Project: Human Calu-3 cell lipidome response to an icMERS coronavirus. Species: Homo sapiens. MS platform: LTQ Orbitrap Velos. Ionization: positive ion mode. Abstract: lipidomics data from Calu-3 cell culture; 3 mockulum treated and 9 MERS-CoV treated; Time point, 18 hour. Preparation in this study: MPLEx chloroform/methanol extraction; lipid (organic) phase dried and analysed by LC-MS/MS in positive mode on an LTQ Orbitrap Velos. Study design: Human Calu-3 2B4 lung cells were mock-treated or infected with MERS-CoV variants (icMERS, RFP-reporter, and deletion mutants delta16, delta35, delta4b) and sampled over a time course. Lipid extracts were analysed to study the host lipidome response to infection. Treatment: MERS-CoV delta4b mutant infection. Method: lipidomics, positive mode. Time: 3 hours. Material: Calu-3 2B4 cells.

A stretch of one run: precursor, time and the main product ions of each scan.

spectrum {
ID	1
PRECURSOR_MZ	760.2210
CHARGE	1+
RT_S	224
# Mass	height
742.299	26
505.186	92
504.298	53
503.212	41
431.162	59
430.214	37
429.193	57
283.055	31
282.013	50
281.032	100
}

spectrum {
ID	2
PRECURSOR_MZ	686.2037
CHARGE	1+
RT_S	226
# Mass	height
669.440	15
668.206	11
521.115	24
431.154	100
430.212	39
429.239	51
357.143	14
356.041	10
343.181	16
341.070	11
}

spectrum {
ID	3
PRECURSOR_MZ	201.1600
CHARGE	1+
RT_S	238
# Mass	height
184.122	55
183.123	47
173.220	12
171.089	15
168.191	52
156.012	78
145.183	12
138.041	100
123.080	19
102.025	33
}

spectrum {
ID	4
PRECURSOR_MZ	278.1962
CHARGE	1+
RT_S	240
# Mass	height
278.196	36
261.163	98
260.200	70
243.112	42
236.234	18
221.205	31
215.108	100
192.203	17
181.044	21
129.148	29
}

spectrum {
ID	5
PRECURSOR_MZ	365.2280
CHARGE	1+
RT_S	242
# Mass	height
348.323	42
347.221	86
307.194	24
303.171	13
277.195	15
265.176	14
251.205	14
210.075	13
174.119	100
153.137	14
}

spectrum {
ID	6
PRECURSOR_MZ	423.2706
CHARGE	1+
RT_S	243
# Mass	height
412.670	30
406.249	51
405.479	100
404.791	68
379.084	18
365.160	75
360.328	25
339.268	35
338.156	31
336.113	18
}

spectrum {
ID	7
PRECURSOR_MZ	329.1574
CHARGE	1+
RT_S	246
# Mass	height
311.255	11
269.158	11
255.143	100
253.084	27
251.067	12
197.055	53
195.143	14
182.972	23
181.054	13
137.000	24
}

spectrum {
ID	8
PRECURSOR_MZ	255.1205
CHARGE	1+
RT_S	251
# Mass	height
255.120	36
237.148	4
195.138	100
193.159	5
181.084	36
151.148	5
139.075	5
123.117	5
123.041	10
}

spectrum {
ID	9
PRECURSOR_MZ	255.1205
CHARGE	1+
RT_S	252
# Mass	height
237.095	18
195.082	100
181.032	11
122.982	5
}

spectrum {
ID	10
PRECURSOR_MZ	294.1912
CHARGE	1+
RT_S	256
# Mass	height
277.211	100
276.220	60
259.189	15
249.183	5
236.146	10
231.255	11
224.257	6
170.109	17
131.072	5
123.013	5
}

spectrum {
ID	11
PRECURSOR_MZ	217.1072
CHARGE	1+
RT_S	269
# Mass	height
217.109	5
200.157	32
199.088	87
189.123	5
175.089	7
173.060	92
161.064	9
155.079	100
129.058	6
111.122	10
}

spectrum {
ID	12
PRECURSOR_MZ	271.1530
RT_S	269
# Mass	height
271.151	100
239.103	5
217.145	3
199.131	3
197.115	15
183.064	5
170.045	6
140.903	2
139.073	6
128.954	2
}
